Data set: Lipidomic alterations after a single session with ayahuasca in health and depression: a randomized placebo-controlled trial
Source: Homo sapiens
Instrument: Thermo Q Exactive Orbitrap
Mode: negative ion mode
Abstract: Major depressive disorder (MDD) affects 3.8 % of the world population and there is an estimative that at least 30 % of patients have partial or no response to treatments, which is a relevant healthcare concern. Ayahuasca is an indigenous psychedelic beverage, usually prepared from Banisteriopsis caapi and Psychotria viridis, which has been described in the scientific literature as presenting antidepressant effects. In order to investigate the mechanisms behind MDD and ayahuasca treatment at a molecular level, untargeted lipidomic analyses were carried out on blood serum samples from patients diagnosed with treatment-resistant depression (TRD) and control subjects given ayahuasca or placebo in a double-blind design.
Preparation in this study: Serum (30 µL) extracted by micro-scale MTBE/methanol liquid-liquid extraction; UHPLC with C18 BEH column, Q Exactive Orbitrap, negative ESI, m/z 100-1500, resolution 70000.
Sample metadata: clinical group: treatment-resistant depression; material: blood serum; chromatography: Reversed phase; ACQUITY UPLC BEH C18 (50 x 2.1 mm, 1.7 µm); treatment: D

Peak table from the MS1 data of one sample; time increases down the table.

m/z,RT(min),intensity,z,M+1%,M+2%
487.209,8.93,1.3e5,-,-,-
347.171,8.93,1.2e5,-,-,-
391.305,8.94,3.3e5,-,-,-
616.272,8.94,3.0e5,-,-,-
116.328,8.94,2.9e5,-,-,-
766.289,8.94,2.5e5,-,-,-
522.239,8.94,1.9e5,-,-,-
363.043,8.94,1.8e5,-,-,-
157.051,8.94,1.6e5,-,-,-
677.290,8.94,1.6e5,-,-,-
255.949,8.94,1.5e5,-,-,-
847.626,8.94,1.5e5,-,-,-
665.317,8.94,1.5e5,-,-,-
127.040,8.94,1.1e5,-,-,-
519.349,8.95,2.4e5,-,-,-
271.119,8.95,2.0e5,-,-,-
681.302,8.95,1.8e5,-,-,-
826.598,8.95,1.6e5,-,-,-
225.150,8.95,1.1e5,-,-,-
202.030,8.97,3.0e5,-,-,-
693.302,8.97,2.3e5,-,-,-
256.946,8.97,1.5e5,-,-,-
565.268,8.97,1.4e5,-,-,-
629.339,8.97,1.4e5,-,-,-
299.187,8.97,1.4e5,-,-,-
213.015,8.97,1.3e5,-,-,-
158.989,8.97,9.6e4,-,-,-
367.358,8.98,3.3e5,-,-,-
463.328,8.98,2.3e5,-,-,-
283.192,8.98,1.9e5,-,-,-
211.134,8.98,1.8e5,-,-,-
466.581,8.98,1.8e5,-,-,-
174.992,8.98,1.7e5,-,-,-
229.108,8.98,1.6e5,-,-,-
227.129,8.98,1.2e5,-,-,-
168.020,8.98,1.2e5,-,-,-
141.023,8.99,3.2e5,-,-,-
887.565,8.99,3.1e5,-,-,-
285.207,8.99,1.7e5,-,-,-
162.020,8.99,1.6e5,-,-,-
259.156,8.99,1.5e5,-,-,-
201.077,8.99,1.3e5,-,-,-
603.307,9.00,2.3e5,-,-,-
637.306,9.00,2.2e5,-,-,-
558.304,9.00,1.4e5,-,-,-
314.916,9.00,1.4e5,-,-,-
216.991,9.01,3.8e5,-,-,-
693.247,9.01,3.4e5,-,-,-
327.181,9.01,2.2e5,-,-,-
465.568,9.03,4.1e5,-,-,-
548.259,9.03,2.7e5,-,-,-
336.910,9.03,1.9e5,-,-,-
203.029,9.03,1.8e5,-,-,-
178.095,9.03,1.6e5,-,-,-
345.155,9.04,1.3e5,-,-,-
343.176,9.04,1.2e5,-,-,-
547.296,9.05,4.1e5,-,-,-
396.984,9.05,1.7e5,-,-,-
259.119,9.05,1.4e5,-,-,-
112.002,9.05,1.3e5,-,-,-
145.087,9.05,9.5e4,-,-,-
532.287,9.06,1.5e5,-,-,-
408.286,9.06,1.5e5,-,-,-
245.997,9.06,1.2e5,-,-,-
216.992,9.07,3.9e5,-,-,-
793.569,9.07,2.3e5,-,-,-
684.597,9.07,1.7e5,-,-,-
327.254,9.07,1.7e5,-,-,-
180.067,9.07,1.6e5,-,-,-
446.261,9.07,1.6e5,-,-,-
448.998,9.07,1.1e5,-,-,-
557.300,9.09,4.2e5,-,-,-
137.027,9.09,3.6e5,-,-,-
604.253,9.09,3.2e5,-,-,-
465.584,9.09,3.0e5,-,-,-
787.597,9.09,2.6e5,1,46,-
301.011,9.09,1.7e5,-,-,-
276.943,9.09,1.5e5,-,-,-
186.114,9.09,1.4e5,-,-,-
168.020,9.09,1.4e5,-,-,-
219.999,9.09,1.4e5,-,-,-
495.318,9.09,1.3e5,-,-,-
225.113,9.09,1.0e5,-,-,-
377.004,9.10,2.2e5,-,-,-
329.161,9.10,2.1e5,-,-,-
271.228,9.10,2.0e5,-,-,-
582.377,9.10,2.0e5,-,-,-
407.294,9.10,1.9e5,-,-,-
731.477,9.10,1.8e5,-,-,-
341.196,9.10,1.8e5,-,-,-
425.365,9.10,1.6e5,-,-,-
229.144,9.10,1.6e5,-,-,-
577.521,9.10,1.5e5,-,-,-
301.166,9.10,1.5e5,-,-,-
801.264,9.10,1.5e5,-,-,-
224.023,9.10,1.1e5,-,-,-
508.481,9.11,2.4e5,-,-,-
566.380,9.11,1.6e5,-,-,-
227.165,9.11,1.6e5,-,-,-
428.916,9.11,1.5e5,-,-,-
378.060,9.11,1.3e5,-,-,-
496.342,9.11,1.2e5,-,-,-
465.254,9.12,2.7e5,-,-,-
387.203,9.12,1.9e5,-,-,-
545.014,9.12,1.8e5,-,-,-
364.986,9.12,1.8e5,-,-,-
466.041,9.12,1.5e5,-,-,-
390.295,9.12,1.3e5,-,-,-
209.004,9.13,2.2e5,-,-,-
361.187,9.13,1.6e5,-,-,-
369.301,9.13,1.4e5,-,-,-
413.220,9.13,1.2e5,-,-,-
215.010,9.15,2.5e5,-,-,-
466.337,9.15,2.5e5,-,-,-
411.348,9.15,2.0e5,-,-,-
203.030,9.15,1.8e5,-,-,-
287.045,9.15,1.8e5,-,-,-
840.577,9.15,1.7e5,-,-,-
209.969,9.15,1.7e5,-,-,-
466.583,9.15,1.3e5,-,-,-
285.207,9.15,1.3e5,-,-,-
375.203,9.15,1.3e5,-,-,-
624.235,9.16,1.8e5,-,-,-
243.160,9.16,1.4e5,-,-,-
116.453,9.16,1.4e5,-,-,-
356.965,9.16,1.2e5,-,-,-
178.124,9.16,1.1e5,-,-,-
509.316,9.17,1.9e5,-,-,-
298.157,9.17,1.5e5,-,-,-
221.067,9.17,1.4e5,-,-,-
134.865,9.17,1.4e5,-,-,-
314.916,9.17,1.1e5,-,-,-
283.155,9.17,1.1e5,-,-,-
495.337,9.18,4.3e5,-,-,-
339.327,9.18,4.3e5,-,-,-
216.991,9.18,3.9e5,-,-,-
137.027,9.18,3.4e5,-,-,-
866.582,9.18,2.1e5,-,-,-
579.535,9.18,1.5e5,-,-,-
387.329,9.18,1.5e5,-,-,-
549.296,9.19,1.5e5,-,-,-
431.030,9.19,1.4e5,-,-,-
826.597,9.19,1.4e5,-,-,-
148.970,9.19,1.2e5,-,-,-
112.002,9.19,1.2e5,-,-,-
365.343,9.19,9.2e4,-,-,-
465.575,9.21,3.7e5,1,35,-
595.276,9.21,3.0e5,-,-,-
390.914,9.21,1.6e5,-,-,-
173.082,9.21,1.4e5,-,-,-
389.182,9.21,1.4e5,-,-,-
767.286,9.21,1.2e5,-,-,-
163.040,9.21,1.0e5,-,-,-
217.014,9.22,3.9e5,-,-,-
747.330,9.22,2.2e5,-,-,-
558.303,9.22,2.1e5,-,-,-
203.030,9.22,2.0e5,-,-,-
519.349,9.22,2.0e5,-,-,-
201.031,9.22,1.5e5,-,-,-
457.999,9.22,1.3e5,-,-,-
403.196,9.22,1.2e5,-,-,-
311.902,9.22,1.2e5,-,-,-
196.994,9.22,1.1e5,-,-,-
566.381,9.23,1.4e5,-,-,-
146.969,9.23,1.3e5,-,-,-
379.252,9.23,1.3e5,-,-,-
354.014,9.23,1.3e5,-,-,-
209.067,9.23,1.2e5,-,-,-
267.233,9.23,9.8e4,-,-,-
392.905,9.23,9.8e4,-,-,-
698.329,9.24,2.2e5,-,-,-
203.983,9.24,2.2e5,-,-,-
628.344,9.24,1.7e5,-,-,-
113.061,9.24,1.6e5,-,-,-
213.015,9.24,1.5e5,-,-,-
215.165,9.24,1.4e5,-,-,-
173.118,9.24,1.3e5,-,-,-
336.952,9.24,1.2e5,-,-,-
275.026,9.24,1.1e5,-,-,-
863.565,9.25,1.6e5,-,-,-
801.264,9.25,1.5e5,1,63,-
301.078,9.25,1.4e5,-,-,-
788.600,9.25,1.4e5,-,-,-
146.963,9.25,1.1e5,-,-,-
415.234,9.27,1.5e5,-,-,-
633.325,9.27,1.2e5,-,-,-
301.130,9.27,1.1e5,-,-,-
155.108,9.27,1.1e5,-,-,-
465.049,9.28,1.9e5,-,-,-
300.263,9.28,1.7e5,-,-,-
521.278,9.28,1.7e5,-,-,-
157.051,9.28,1.5e5,-,-,-
562.289,9.28,1.4e5,-,-,-
433.245,9.28,1.1e5,-,-,-
642.542,9.29,1.5e5,-,-,-
639.569,9.30,3.5e5,1,45,-
431.030,9.30,1.7e5,-,-,-
127.040,9.30,1.6e5,-,-,-
597.217,9.30,1.1e5,-,-,-
224.993,9.31,1.8e5,-,-,-
